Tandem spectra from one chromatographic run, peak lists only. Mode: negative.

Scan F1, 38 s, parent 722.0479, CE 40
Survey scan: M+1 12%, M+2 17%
124.0077 = 100
249.0224 = 25
271.0041 = 7
303.7971 = 5
79.9574 = 4
347.0000 = 4
286.9783 = 4
374.0381 = 4
221.9845 = 2
515.7329 = 2

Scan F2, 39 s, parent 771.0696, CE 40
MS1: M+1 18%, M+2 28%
124.0077 = 100
271.0044 = 45
303.7978 = 8
396.0198 = 8
79.9575 = 5
286.9783 = 4
181.9665 = 4
78.9591 = 3
92.9282 = 3
126.0034 = 3

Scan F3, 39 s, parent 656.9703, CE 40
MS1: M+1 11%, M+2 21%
124.0077 = 100
271.0043 = 27
183.9632 = 7
181.9665 = 6
79.9573 = 6
303.7950 = 5
126.0037 = 4
433.9760 = 3
286.9787 = 3

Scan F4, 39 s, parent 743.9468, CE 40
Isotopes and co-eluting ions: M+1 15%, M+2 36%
124.0078 = 100
271.0044 = 35
79.9576 = 9
286.9788 = 4
303.8049 = 3

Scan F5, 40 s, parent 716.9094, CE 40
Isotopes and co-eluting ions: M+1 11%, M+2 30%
124.0077 = 100
271.0045 = 26
79.9575 = 7
303.8005 = 6
89.0246 = 4
286.9781 = 4
145.0625 = 2
126.0036 = 2
243.9664 = 2

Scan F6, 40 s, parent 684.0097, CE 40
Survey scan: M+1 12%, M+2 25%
124.0078 = 100
271.0049 = 22
89.0248 = 12
303.7938 = 9
79.9576 = 7
126.0038 = 5
236.0218 = 4
433.9751 = 3
166.0183 = 3
145.0621 = 3

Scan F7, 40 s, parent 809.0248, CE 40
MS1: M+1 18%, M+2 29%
124.0078 = 100
303.7963 = 15
271.0050 = 12
79.9576 = 11
89.0246 = 8
78.9593 = 5
433.9761 = 5
756.3072 = 4
118.1504 = 3
198.1738 = 3

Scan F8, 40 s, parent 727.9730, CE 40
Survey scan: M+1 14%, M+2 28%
124.0078 = 100
271.0045 = 20
303.8036 = 11
89.0247 = 8
79.9575 = 6
181.9664 = 5
145.0618 = 4
236.0222 = 4
157.0129 = 4
651.1010 = 3

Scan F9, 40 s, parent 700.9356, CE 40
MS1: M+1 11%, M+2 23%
124.0078 = 100
271.0043 = 21
89.0247 = 14
303.7899 = 9
303.8098 = 8
181.9659 = 8
157.0124 = 6
236.0224 = 6
79.9574 = 5
102.9571 = 5

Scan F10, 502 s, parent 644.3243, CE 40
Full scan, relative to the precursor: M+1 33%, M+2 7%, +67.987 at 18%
584.3029 = 100
303.7972 = 60
78.9592 = 35
224.0706 = 19
303.8148 = 18
522.7312 = 17
276.7637 = 16
210.8799 = 15
134.0888 = 15
267.7927 = 15

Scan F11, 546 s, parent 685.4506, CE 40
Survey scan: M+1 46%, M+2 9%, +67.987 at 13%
319.2292 = 100
343.2289 = 97
303.7977 = 69
365.2118 = 47
341.2110 = 30
59.0139 = 24
411.4291 = 22
153.0922 = 22
685.4468 = 21
288.1002 = 20

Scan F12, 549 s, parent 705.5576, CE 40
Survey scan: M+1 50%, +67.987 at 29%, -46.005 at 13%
659.5508 = 100
303.8050 = 73
627.5249 = 46
507.7226 = 22
508.2950 = 22
353.2710 = 21
85.0214 = 20
139.9023 = 20
99.9035 = 19
214.9811 = 18

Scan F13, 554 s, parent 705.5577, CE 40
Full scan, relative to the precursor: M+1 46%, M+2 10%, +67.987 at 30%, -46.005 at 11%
659.5502 = 100
627.5246 = 71
303.8090 = 56
303.7878 = 39
641.5435 = 29
403.0158 = 25
529.9859 = 22
213.9024 = 21
51.9375 = 20
114.8526 = 17

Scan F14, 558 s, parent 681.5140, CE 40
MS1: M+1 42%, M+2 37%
303.8047 = 100
118.1061 = 29
439.0266 = 28
300.7020 = 27
472.9468 = 26
172.9348 = 25
111.1260 = 25
61.0547 = 24

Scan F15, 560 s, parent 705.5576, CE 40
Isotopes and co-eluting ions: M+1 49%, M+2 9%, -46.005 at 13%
659.5523 = 100
627.5225 = 41
303.8087 = 16
620.7090 = 9
275.1835 = 9

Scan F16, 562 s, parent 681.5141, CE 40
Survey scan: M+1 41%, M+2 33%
303.8026 = 100
241.1645 = 30
219.6356 = 29
56.5571 = 28
182.7364 = 27
296.4959 = 25
125.4520 = 25
92.4827 = 25
56.6623 = 24
171.6038 = 23

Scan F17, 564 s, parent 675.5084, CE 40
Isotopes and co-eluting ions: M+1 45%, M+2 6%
343.2291 = 100
101.0249 = 70
303.8065 = 66
609.3146 = 28
513.3487 = 25
152.1534 = 25
581.9313 = 24
534.4403 = 24
198.0138 = 23
267.9156 = 23

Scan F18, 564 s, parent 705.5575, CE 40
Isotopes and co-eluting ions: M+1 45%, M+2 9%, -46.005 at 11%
659.5523 = 100
627.5244 = 66
303.7990 = 46
641.5429 = 17
257.9026 = 12
609.5131 = 11
423.7951 = 10
187.9570 = 10

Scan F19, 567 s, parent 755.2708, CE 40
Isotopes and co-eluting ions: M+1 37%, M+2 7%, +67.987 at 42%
619.2928 = 100
152.9964 = 71
78.9592 = 55
303.7938 = 28
303.2339 = 25
241.0123 = 23
315.0496 = 15
96.9699 = 10
446.9488 = 8
374.8549 = 7

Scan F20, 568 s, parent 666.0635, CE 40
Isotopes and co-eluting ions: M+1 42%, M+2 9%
666.0630 = 100
184.0409 = 34
303.7979 = 17
99.9262 = 7
652.0604 = 7
78.9593 = 5
314.7920 = 5
619.5074 = 5
285.0122 = 5
351.3907 = 5

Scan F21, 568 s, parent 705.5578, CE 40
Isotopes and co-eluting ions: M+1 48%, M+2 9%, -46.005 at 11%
659.5495 = 100
627.5245 = 53
303.7996 = 46
641.5441 = 18
78.9594 = 15
96.9606 = 15
459.4785 = 12
175.8130 = 11
172.0356 = 10
54.9961 = 10

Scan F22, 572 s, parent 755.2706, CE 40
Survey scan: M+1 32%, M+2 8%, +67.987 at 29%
619.2928 = 100
152.9964 = 72
78.9592 = 70
241.0128 = 49
303.2339 = 39
303.8094 = 25
737.8615 = 17
96.9699 = 14
315.0502 = 12
532.8311 = 11

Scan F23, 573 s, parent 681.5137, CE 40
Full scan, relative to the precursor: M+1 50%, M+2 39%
303.8075 = 100
78.9594 = 86
152.9965 = 77
153.8834 = 62
250.8569 = 55
454.1679 = 53
375.0813 = 52
93.0556 = 46
259.9991 = 45
67.0389 = 45

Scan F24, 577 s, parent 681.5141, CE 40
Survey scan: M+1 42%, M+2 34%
271.2288 = 100
303.8079 = 79
303.7867 = 52
517.8600 = 29
69.9180 = 29
284.9877 = 27
447.2190 = 27
121.0955 = 27
608.4188 = 26
325.8803 = 25

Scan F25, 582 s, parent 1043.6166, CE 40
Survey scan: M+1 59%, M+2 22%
279.2333 = 100
524.2784 = 78
303.2333 = 66
500.2801 = 54
327.2343 = 51
476.2784 = 48
303.7933 = 28
737.8373 = 24
78.9592 = 23
214.0494 = 20

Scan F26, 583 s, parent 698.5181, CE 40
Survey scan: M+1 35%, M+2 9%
279.2336 = 100
78.9593 = 16
365.3438 = 16
366.3474 = 16
698.5171 = 11
303.7896 = 9
303.8092 = 8
329.2983 = 4
315.9132 = 4
259.8525 = 4

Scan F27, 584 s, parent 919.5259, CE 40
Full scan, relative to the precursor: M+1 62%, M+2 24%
509.2684 = 100
303.7994 = 36
327.2331 = 36
78.9593 = 35
181.0282 = 13
283.2425 = 13
401.2790 = 8
552.7816 = 8
508.5293 = 7
657.2180 = 7

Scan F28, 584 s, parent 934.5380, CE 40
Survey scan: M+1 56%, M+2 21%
524.2792 = 100
327.2332 = 34
78.9593 = 25
509.2693 = 13
510.2724 = 13
303.7899 = 9
737.7736 = 9
196.0392 = 9
283.2443 = 8
303.8100 = 8

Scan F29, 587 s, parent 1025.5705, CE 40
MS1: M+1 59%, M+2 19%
524.2793 = 100
500.2794 = 89
303.2336 = 36
78.9593 = 29
327.2341 = 29
196.0383 = 16
303.7979 = 12
140.0124 = 8
737.7973 = 7
214.0493 = 5

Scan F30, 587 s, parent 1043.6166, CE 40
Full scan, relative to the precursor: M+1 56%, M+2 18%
500.2794 = 100
279.2335 = 96
476.2793 = 88
78.9592 = 66
524.2796 = 48
303.2341 = 48
196.0387 = 24
140.0124 = 15
303.7931 = 11
214.0488 = 10

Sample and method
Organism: Homo sapiens
Mass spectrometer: Thermo Q Exactive HF-X Orbitrap
Treatment: untreated control
Method: reversed phase C18, negative mode
Material: monocytes (cultured cells)
This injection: sample source: Cultured cells; chromatography: Reversed phase; ACQUITY UPLC BEH C18 (100 x 2.1mm,1.7um)
Project: Lactate activates trained immunity by fueling the tricarboxylic acid cycle and regulating histone lactylation
